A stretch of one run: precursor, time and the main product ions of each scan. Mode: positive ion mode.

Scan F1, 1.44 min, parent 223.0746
84.9594 <91>  143.0838 <70>  144.0435 <48>  152.9934 <70>  176.0428 <100>  186.0105 <94>  201.0331 <58>  205.0813 <73>  207.1356 <67>  211.9819 <70>

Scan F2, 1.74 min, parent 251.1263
144.9576 <6>  149.1012 <9>  155.0998 <4>  166.9981 <6>  204.9835 <5>  217.1178 <5>  221.1134 <6>  229.1090 <5>  234.0405 <5>  251.1273 <100>

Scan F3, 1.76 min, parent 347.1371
125.0551 <18>  153.0539 <32>  154.0224 <9>  155.0300 <11>  161.0088 <9>  181.0815 <9>  185.0790 <100>  219.0601 <9>  289.0739 <11>  321.0584 <9>

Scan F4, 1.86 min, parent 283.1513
99.0431 <6>  113.0714 <6>  167.0658 <7>  184.0343 <6>  207.1049 <8>  247.1422 <8>  252.0567 <8>  255.0712 <8>  281.1325 <12>  283.1530 <100>

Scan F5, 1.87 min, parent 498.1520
153.0541 <33>  185.0816 <100>  245.9858 <19>  261.0410 <25>  267.1238 <24>  283.1527 <24>  317.0903 <31>  389.2661 <17>  480.2597 <17>  498.1532 <35>

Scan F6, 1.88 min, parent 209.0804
93.0689 <6>  99.0466 <12>  136.0117 <8>  149.0610 <6>  185.9819 <6>  209.0765 <100>

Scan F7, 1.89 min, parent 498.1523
185.0500 <19>  185.0824 <100>  194.0570 <20>  237.0379 <20>  275.0476 <21>  307.7235 <19>  380.0717 <21>  434.3988 <22>  443.5312 <25>  498.1490 <47>

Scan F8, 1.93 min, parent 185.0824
97.0625 <6>  110.0375 <12>  123.0760 <7>  123.1187 <6>  125.0655 <7>  153.0527 <34>  154.0606 <9>  167.0683 <5>  181.9519 <12>  185.0808 <100>

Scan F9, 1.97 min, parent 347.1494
125.0577 <6>  153.0534 <12>  179.0718 <6>  185.0824 <100>  186.0864 <13>  211.0791 <14>  250.0943 <6>  251.1018 <5>  293.1218 <5>  311.1265 <13>

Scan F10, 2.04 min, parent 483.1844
183.0917 <10>  185.0807 <21>  195.0598 <12>  240.1000 <10>  251.1354 <27>  252.1305 <23>  299.1353 <11>  444.1460 <11>  480.4236 <11>  483.1801 <100>

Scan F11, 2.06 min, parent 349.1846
154.0689 <4>  165.0720 <4>  185.0808 <6>  211.0782 <16>  235.0780 <4>  239.0957 <3>  253.0850 <5>  293.1202 <5>  311.1269 <8>  349.1829 <100>

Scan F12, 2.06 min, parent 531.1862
201.0439 <6>  252.1295 <7>  277.0780 <7>  278.0742 <6>  283.1475 <8>  307.1345 <6>  528.1650 <8>  528.8394 <8>  529.1860 <34>  531.1855 <100>

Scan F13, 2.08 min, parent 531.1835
213.2614 <10>  257.1696 <8>  327.0778 <10>  411.1911 <8>  449.1338 <13>  462.6510 <9>  528.6360 <9>  528.7017 <9>  529.1912 <39>  531.1785 <100>

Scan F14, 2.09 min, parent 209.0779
142.0826 <6>  151.1196 <6>  153.0943 <13>  173.0958 <8>  179.0307 <9>  184.1100 <10>  189.0627 <9>  195.0134 <7>  199.0795 <8>  209.0762 <100>

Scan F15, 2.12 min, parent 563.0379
175.0205 <11>  243.0841 <11>  271.0247 <14>  293.0127 <100>  294.0200 <13>  295.0123 <11>  323.1476 <10>  337.1714 <10>  399.0998 <14>  561.1566 <12>

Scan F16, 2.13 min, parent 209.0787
109.0981 <10>  160.0706 <10>  184.9629 <7>  198.0706 <13>  209.0787 <100>

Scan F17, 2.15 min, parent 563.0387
271.0328 <14>  281.1330 <6>  293.0129 <100>  293.1191 <8>  294.0196 <10>  294.1022 <6>  311.0336 <8>  331.0565 <6>  344.9933 <7>  412.9019 <6>

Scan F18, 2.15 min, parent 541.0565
109.0542 <4>  151.0073 <4>  156.0121 <28>  238.9590 <5>  271.0331 <100>  272.0356 <11>  273.0303 <14>  283.1543 <12>  332.0766 <4>  341.1430 <5>

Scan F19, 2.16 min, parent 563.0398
271.0360 <7>  291.1166 <6>  293.0142 <100>  293.1422 <5>  294.0178 <13>  295.0117 <15>  297.1418 <5>  311.0118 <4>  345.0012 <5>  407.0833 <4>

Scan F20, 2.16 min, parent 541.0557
116.0232 <8>  156.0146 <57>  157.0143 <7>  269.1208 <6>  271.0325 <100>  272.0405 <10>  273.0283 <6>  281.1384 <11>  283.1424 <11>  283.1673 <6>

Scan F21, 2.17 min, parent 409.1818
142.0603 <13>  233.0777 <10>  237.1120 <13>  240.0351 <9>  271.0338 <12>  271.1298 <9>  347.0007 <10>  392.1886 <8>  393.1113 <14>  409.1840 <100>

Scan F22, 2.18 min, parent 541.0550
116.0282 <7>  156.0094 <34>  157.0149 <7>  197.0660 <4>  271.0323 <100>  272.0356 <13>  273.0322 <12>  281.1353 <10>  282.0128 <5>  283.1555 <7>

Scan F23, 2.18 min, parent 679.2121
156.0049 <10>  271.0302 <9>  324.0473 <10>  363.1587 <9>  409.1844 <100>  410.1836 <28>  411.1928 <11>  416.2737 <9>  516.1364 <10>  541.6852 <10>

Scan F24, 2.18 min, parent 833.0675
271.0334 <12>  293.0157 <100>  294.0122 <13>  295.0129 <6>  296.0113 <8>  311.0279 <11>  414.9751 <7>  478.0766 <6>  563.0370 <14>  829.0268 <8>

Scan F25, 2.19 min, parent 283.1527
148.0109 <5>  221.0016 <5>  222.0641 <5>  223.0952 <4>  225.1225 <4>  249.2105 <6>  256.1660 <4>  265.1145 <7>  281.1356 <7>  283.1507 <100>

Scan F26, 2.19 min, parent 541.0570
156.0104 <50>  157.0145 <7>  269.1432 <6>  271.0328 <100>  272.0358 <10>  273.0369 <8>  281.1362 <12>  283.1549 <16>  355.1676 <5>  439.0885 <5>

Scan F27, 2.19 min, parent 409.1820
177.0284 <9>  191.1262 <9>  200.9964 <8>  236.0879 <10>  273.0659 <8>  294.1095 <8>  308.0153 <8>  318.9385 <9>  407.1701 <11>  409.1838 <100>

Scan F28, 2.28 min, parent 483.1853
127.0757 <11>  158.9981 <10>  170.0620 <9>  199.0905 <11>  317.0746 <10>  321.1183 <9>  401.0629 <12>  419.6927 <10>  448.0804 <10>  483.1813 <100>

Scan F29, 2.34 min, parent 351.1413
97.0712 <8>  115.0324 <8>  159.0685 <8>  203.1129 <9>  313.1417 <10>  331.1051 <11>  344.1440 <11>  349.1924 <9>  349.2597 <8>  351.1462 <100>

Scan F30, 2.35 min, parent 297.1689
127.1138 <11>  146.9977 <10>  181.0483 <15>  185.0593 <11>  221.0874 <12>  223.1098 <11>  235.7967 <8>  263.1586 <11>  274.0580 <9>  297.1713 <100>

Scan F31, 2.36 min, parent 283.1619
119.0873 <25>  121.0246 <30>  145.0532 <26>  165.0894 <34>  218.0379 <30>  247.1241 <32>  251.0869 <31>  265.1376 <100>  265.2045 <30>  281.1308 <38>

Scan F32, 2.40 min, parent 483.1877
137.0595 <8>  239.1239 <7>  251.1307 <8>  278.0578 <7>  283.1490 <7>  308.1505 <8>  350.1203 <9>  421.0853 <8>  480.1527 <6>  483.1812 <100>

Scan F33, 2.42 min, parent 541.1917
281.1393 <12>  297.1141 <12>  306.1451 <6>  329.0860 <12>  354.1242 <8>  421.0696 <8>  426.0516 <7>  483.5634 <7>  539.2019 <7>  541.1942 <100>

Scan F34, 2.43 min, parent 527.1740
249.0555 <11>  259.0801 <11>  267.1569 <17>  281.1277 <11>  282.1355 <10>  283.1510 <18>  284.1610 <10>  311.1440 <11>  317.0844 <23>  527.1774 <100>

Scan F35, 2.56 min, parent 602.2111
161.0967 <13>  204.0758 <14>  231.0706 <12>  249.1138 <100>  250.1202 <27>  270.1803 <12>  375.0820 <12>  409.1602 <13>  480.1344 <12>  600.2015 <14>

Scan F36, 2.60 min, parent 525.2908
151.0382 <4>  219.0991 <12>  237.1128 <7>  251.1289 <5>  265.1544 <4>  267.1579 <12>  279.1483 <4>  283.1525 <10>  391.1111 <4>  525.2891 <100>

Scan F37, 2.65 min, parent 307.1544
120.0811 <8>  169.1047 <8>  225.0173 <11>  235.0769 <10>  249.1091 <20>  250.1213 <8>  265.0522 <7>  275.0444 <8>  305.1420 <19>  307.1513 <100>

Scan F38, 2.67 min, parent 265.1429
123.0461 <7>  165.0846 <8>  175.0823 <10>  194.0765 <8>  219.0967 <8>  239.0399 <8>  243.1223 <8>  249.1093 <10>  263.1376 <8>  265.1402 <100>

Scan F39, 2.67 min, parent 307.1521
127.1119 <12>  153.0337 <8>  166.1286 <14>  182.0810 <9>  211.0778 <9>  213.1020 <10>  233.0726 <10>  265.0770 <12>  305.1564 <18>  307.1539 <100>

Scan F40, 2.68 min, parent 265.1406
83.0483 <7>  131.0505 <7>  132.0605 <6>  145.1030 <10>  179.0474 <6>  180.0907 <7>  219.0380 <6>  245.2249 <7>  249.1136 <8>  265.1438 <100>

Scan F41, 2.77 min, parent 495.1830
140.0485 <11>  181.0491 <100>  182.0486 <13>  199.0629 <14>  251.1339 <8>  267.1602 <14>  325.0926 <7>  343.0991 <8>  409.1262 <6>  495.1840 <43>

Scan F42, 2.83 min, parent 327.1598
133.0650 <26>  137.0590 <100>  151.0729 <26>  163.0739 <27>  189.0914 <26>  291.1015 <21>  295.1372 <17>  325.1653 <26>  325.1961 <47>  327.1611 <72>

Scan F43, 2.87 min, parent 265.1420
134.0609 <3>  149.1038 <4>  152.0525 <3>  167.0266 <4>  168.0753 <3>  191.0612 <3>  194.0909 <3>  245.1427 <4>  263.1425 <3>  265.1422 <100>

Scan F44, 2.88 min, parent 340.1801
181.0466 <10>  209.0763 <8>  225.1851 <6>  237.8145 <6>  239.0592 <6>  251.1323 <7>  303.0896 <7>  307.1578 <8>  338.1201 <11>  340.1794 <100>

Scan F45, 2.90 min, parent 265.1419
162.0515 <1>  167.1019 <3>  173.0627 <2>  192.0417 <2>  205.0828 <3>  209.1204 <3>  241.0509 <1>  247.0941 <1>  249.1469 <1>  265.1409 <100>

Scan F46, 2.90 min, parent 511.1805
125.0593 <10>  165.0179 <10>  245.0568 <13>  267.1548 <15>  310.1617 <11>  323.1383 <14>  325.1359 <27>  415.1579 <20>  509.2930 <73>  511.1864 <100>

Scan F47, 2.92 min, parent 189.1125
83.0875 <14>  97.1020 <15>  125.0972 <14>  126.1049 <12>  127.0442 <8>  143.1109 <9>  149.9761 <10>  167.9804 <10>  171.1004 <20>  189.1143 <100>

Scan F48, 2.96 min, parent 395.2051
93.0708 <5>  124.0532 <5>  167.0699 <46>  188.0339 <6>  211.0970 <7>  213.0533 <6>  219.0182 <5>  263.0801 <7>  393.1888 <26>  395.2022 <100>

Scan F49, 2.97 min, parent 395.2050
91.0461 <5>  167.0704 <14>  183.0181 <6>  246.0368 <5>  323.1743 <5>  347.1331 <6>  359.1898 <5>  393.1901 <27>  393.2209 <9>  395.1995 <100>

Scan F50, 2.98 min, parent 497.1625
103.0395 <10>  150.1361 <10>  228.0802 <11>  235.0852 <10>  253.0505 <9>  256.0673 <10>  283.0800 <10>  355.0847 <12>  495.2374 <12>  497.1648 <100>

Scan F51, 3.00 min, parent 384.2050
99.0832 <15>  205.1264 <10>  225.1685 <10>  238.9653 <11>  260.3062 <11>  268.1236 <10>  268.1669 <13>  381.6979 <10>  382.2113 <11>  384.2053 <100>

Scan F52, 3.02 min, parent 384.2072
181.1036 <9>  183.0723 <9>  186.1168 <10>  205.1414 <9>  210.1087 <11>  224.0992 <10>  225.0674 <10>  289.0998 <9>  295.0762 <17>  384.2028 <100>

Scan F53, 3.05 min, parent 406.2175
134.0988 <5>  215.0553 <7>  231.1456 <6>  249.0340 <6>  260.1511 <7>  334.9958 <6>  390.1970 <6>  403.7052 <9>  404.1866 <6>  406.2163 <100>

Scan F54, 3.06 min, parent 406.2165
166.0917 <7>  173.0968 <9>  210.1178 <8>  237.1080 <8>  283.1031 <8>  355.1161 <9>  365.2281 <8>  389.1945 <10>  404.1938 <10>  406.2168 <100>

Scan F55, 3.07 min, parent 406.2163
135.0427 <6>  145.0814 <6>  206.0004 <6>  210.1172 <7>  220.1267 <6>  233.1108 <7>  333.1009 <8>  367.1377 <8>  404.3062 <6>  406.2194 <100>

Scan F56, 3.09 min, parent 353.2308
164.0839 <5>  207.1061 <5>  209.1107 <5>  237.1109 <5>  279.0346 <5>  335.1155 <5>  335.2223 <11>  351.1803 <12>  351.2145 <54>  353.2293 <100>

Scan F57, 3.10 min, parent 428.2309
129.1020 <7>  137.0622 <6>  160.0897 <6>  192.9307 <7>  207.0507 <6>  218.9298 <6>  425.7199 <6>  425.7471 <6>  426.2347 <6>  428.2307 <100>

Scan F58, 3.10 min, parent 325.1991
123.0814 <6>  137.0524 <7>  159.0658 <5>  161.0424 <6>  187.0854 <6>  221.7527 <6>  247.0787 <6>  319.8286 <6>  323.1806 <20>  325.1982 <100>

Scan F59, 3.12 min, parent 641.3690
164.0773 <10>  179.0733 <12>  238.9959 <9>  275.2841 <9>  391.1833 <12>  458.0818 <11>  463.7472 <12>  497.2133 <11>  595.3135 <9>  641.3763 <100>

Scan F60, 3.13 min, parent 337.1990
142.0741 <9>  145.0876 <11>  159.0460 <10>  162.0781 <9>  190.1216 <12>  201.1477 <10>  275.1303 <9>  335.1536 <24>  335.1824 <26>  337.1964 <100>
